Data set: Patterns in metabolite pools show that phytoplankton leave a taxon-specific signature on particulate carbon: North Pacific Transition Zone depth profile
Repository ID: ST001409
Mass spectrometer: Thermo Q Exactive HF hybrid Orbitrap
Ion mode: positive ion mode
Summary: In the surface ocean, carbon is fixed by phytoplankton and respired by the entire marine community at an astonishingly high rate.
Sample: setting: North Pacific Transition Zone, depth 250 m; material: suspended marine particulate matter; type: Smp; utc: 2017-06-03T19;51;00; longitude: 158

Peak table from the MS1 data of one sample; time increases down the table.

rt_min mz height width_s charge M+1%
0.18 242.223 3.4e4 62 - -
0.18 364.197 2.8e4 7 - -
0.18 209.129 2.5e4 5 - -
0.20 60.082 1.4e5 45 - -
0.20 386.976 5.5e4 13 - -
0.20 399.395 3.1e4 10 - -
0.22 256.166 2.6e4 7 - -
0.23 400.992 1.2e5 9 - -
0.23 357.968 1.1e5 12 - -
0.23 302.223 5.6e4 10 - -
0.23 221.129 4.4e4 86 - -
0.23 362.023 4.0e4 35 - -
0.23 300.194 3.1e4 7 - -
0.25 339.921 5.7e4 20 - -
0.25 340.041 3.7e4 13 - -
0.25 272.150 3.5e4 27 - -
0.25 323.175 3.3e4 11 - -
0.25 147.055 3.0e4 7 - -
0.25 111.075 2.9e4 9 - -
0.26 106.066 9.0e4 30 - -
0.26 252.025 4.2e4 49 - -
0.26 151.112 3.2e4 21 - -
0.26 190.050 2.5e4 5 - -
0.28 184.108 2.5e4 7 - -
0.30 93.045 3.7e4 75 - -
0.30 199.049 3.2e4 51 - -
0.31 95.069 7.5e4 20 - -
0.33 180.159 4.0e4 67 - -
0.33 165.077 3.9e4 120 - -
0.34 136.076 8.4e4 44 - -
0.34 166.144 5.5e4 88 - -
0.34 126.086 4.2e4 118 - -
0.34 101.060 3.6e4 26 - -
0.34 108.056 3.3e4 9 - -
0.34 144.081 3.0e4 19 - -
0.34 492.324 2.7e4 12 - -
0.34 102.055 2.6e4 5 - -
0.36 212.033 1.3e5 89 - -
0.36 136.112 4.2e4 88 - -
0.36 318.170 4.0e4 40 - -
0.36 147.931 3.3e4 9 - -
0.36 218.129 3.0e4 15 - -
0.36 173.129 3.0e4 12 - -
0.36 154.061 2.8e4 15 - -
0.36 225.123 2.8e4 6 - -
0.37 315.043 2.7e4 6 - -
0.39 166.975 6.8e4 64 - -
0.39 536.166 4.4e4 46 - -
0.39 154.086 3.1e4 22 - -
0.39 177.055 3.1e4 6 - -
0.39 179.064 2.8e4 15 - -
0.40 87.056 1.0e5 536 - -
0.40 199.181 3.6e4 36 - -
0.40 188.128 2.5e4 8 - -
0.42 274.274 3.0e4 11 - -
0.42 211.108 2.8e4 11 - -
0.43 122.097 9.1e4 71 - -
0.43 313.143 3.2e4 19 - -
0.43 148.039 2.9e4 25 - -
0.45 356.280 8.8e4 74 - -
0.45 249.185 5.7e4 121 - -
0.45 112.062 3.2e4 17 - -
0.45 166.117 3.2e4 22 - -
0.45 167.107 2.9e4 18 - -
0.45 234.134 2.6e4 12 - -
0.47 313.996 8.4e4 97 - -
0.47 206.129 3.4e4 61 - -
0.47 169.109 3.2e4 32 - -
0.47 218.129 3.1e4 24 - -
0.48 107.050 3.9e4 6 - -
0.48 210.124 2.9e4 7 - -
0.48 187.098 2.8e4 18 - -
0.50 191.128 5.7e4 104 - -
0.50 120.081 4.4e4 46 - -
0.50 335.978 3.7e4 69 - -
0.50 124.041 3.1e4 21 - -
0.50 111.075 3.0e4 30 - -
0.50 328.202 3.0e4 7 - -
0.50 256.264 2.8e4 10 - -
0.51 405.200 1.1e5 135 - -
0.51 117.091 3.5e4 19 - -
0.51 316.285 3.4e4 28 - -
0.51 135.092 3.1e4 12 - -
0.51 158.118 3.0e4 9 - -
0.51 177.055 3.0e4 16 - -
0.51 301.176 2.5e4 6 - -
0.53 256.059 1.1e5 90 - -
0.53 182.129 4.7e4 75 - -
0.53 292.035 2.9e4 6 - -
0.53 342.218 2.7e4 14 - -
0.53 274.151 2.7e4 8 - -
0.53 240.171 2.6e4 8 - -
0.54 108.058 2.9e4 6 - -
0.54 340.042 2.9e4 10 - -
0.56 140.107 2.9e4 22 - -
0.57 190.050 3.7e4 19 - -
0.57 106.053 3.6e4 25 - -
0.57 278.248 3.0e4 12 - -
0.60 151.112 2.6e4 8 - -
0.62 213.094 1.1e5 17 - -
0.62 107.050 3.8e4 15 - -
0.62 144.077 3.6e4 78 - -
0.62 169.122 3.0e4 5 - -
0.62 211.108 2.9e4 21 - -
0.63 73.077 3.6e4 17 - -
0.63 135.092 2.9e4 15 - -
0.63 68.050 2.7e4 7 - -
0.65 242.284 3.3e4 36 - -
0.65 98.080 2.9e4 15 - -
0.65 153.091 2.8e4 18 - -
0.66 167.101 3.5e4 6 - -
0.66 176.093 3.4e4 22 - -
0.68 226.180 3.1e4 46 - -
0.69 353.353 4.2e4 62 - -
0.69 188.118 2.7e4 17 - -
0.69 89.035 2.5e4 15 - -
0.71 256.300 4.4e4 115 - -
0.71 176.118 4.1e4 102 - -
0.71 170.129 3.8e4 65 - -
0.71 139.988 3.3e4 34 - -
0.71 498.147 3.2e4 24 - -
0.71 203.129 3.1e4 20 - -
0.71 194.104 2.8e4 14 - -
0.71 97.992 2.5e4 15 - -
0.73 158.097 3.4e4 77 - -
0.73 328.202 3.2e4 8 - -
0.73 63.058 2.9e4 28 - -
0.73 147.931 2.8e4 13 - -
0.74 204.124 4.1e4 97 - -
0.74 251.985 3.1e4 10 - -
0.74 192.138 3.0e4 31 - -
0.74 160.087 2.8e4 14 - -
0.76 177.077 3.7e4 53 - -
0.76 315.043 3.0e4 7 - -
0.77 156.138 3.5e4 83 - -
0.77 209.129 2.8e4 12 - -
0.79 130.134 5.9e4 126 - -
0.83 342.218 2.8e4 13 - -
0.85 187.098 3.5e4 11 - -
0.86 106.053 3.6e4 7 - -
0.88 166.117 3.7e4 51 - -
0.88 95.044 3.3e4 12 - -
0.88 140.107 3.1e4 15 - -
0.88 147.092 2.9e4 8 - -
0.89 148.087 1.1e5 123 - -
0.91 299.161 2.8e4 13 - -
0.91 717.127 2.6e4 14 - -
0.91 136.105 2.5e4 5 - -
0.92 283.165 4.1e4 37 - -
0.92 147.055 3.7e4 72 - -
0.92 184.108 3.4e4 47 - -
0.92 189.002 3.2e4 16 - -
0.92 107.050 3.1e4 11 - -
0.92 177.055 3.0e4 17 - -
0.92 112.061 2.6e4 7 - -
0.92 160.087 2.5e4 5 - -
0.94 274.274 3.6e4 51 - -
0.94 227.554 3.0e4 12 - -
0.94 272.150 2.5e4 6 - -
0.96 216.124 3.9e4 88 - -
0.96 236.910 3.5e4 63 - -
0.96 139.988 2.8e4 6 - -
0.96 446.865 2.8e4 8 - -
0.96 156.991 2.7e4 12 - -
0.96 177.102 2.6e4 17 - -
0.96 173.128 2.5e4 9 - -
0.97 104.107 4.8e4 33 - -
0.97 180.045 3.7e4 65 - -
0.97 203.129 3.4e4 17 - -
0.97 488.844 3.3e4 20 - -
0.99 229.118 4.6e4 89 - -
0.99 140.071 3.4e4 7 - -
0.99 111.075 2.8e4 5 - -
0.99 167.107 2.8e4 18 - -
0.99 186.222 2.6e4 9 - -
1.00 249.123 3.4e4 12 - -
1.00 209.103 2.8e4 10 - -
1.00 368.822 2.6e4 5 - -
1.00 188.118 2.4e4 12 - -
1.02 213.094 1.2e5 13 - -
1.02 506.040 4.6e4 72 - -
1.02 114.055 3.6e4 84 - -
1.02 168.088 3.0e4 7 - -
1.02 197.129 2.6e4 19 - -
1.03 658.250 4.1e4 45 - -
1.03 144.081 3.0e4 24 - -
1.03 416.987 2.5e4 20 - -
1.06 164.093 4.2e4 97 - -
1.06 244.264 3.9e4 95 - -
1.06 218.104 3.0e4 10 - -
1.06 210.124 3.0e4 23 - -
1.06 156.113 2.7e4 11 - -
1.08 105.045 4.4e4 129 - -
1.08 176.093 3.5e4 21 - -
1.08 108.058 3.4e4 15 - -
1.08 165.139 3.2e4 23 - -
1.08 225.123 3.0e4 27 - -
1.08 147.092 2.8e4 10 - -
1.08 169.109 2.7e4 7 - -
1.08 149.107 2.7e4 15 - -
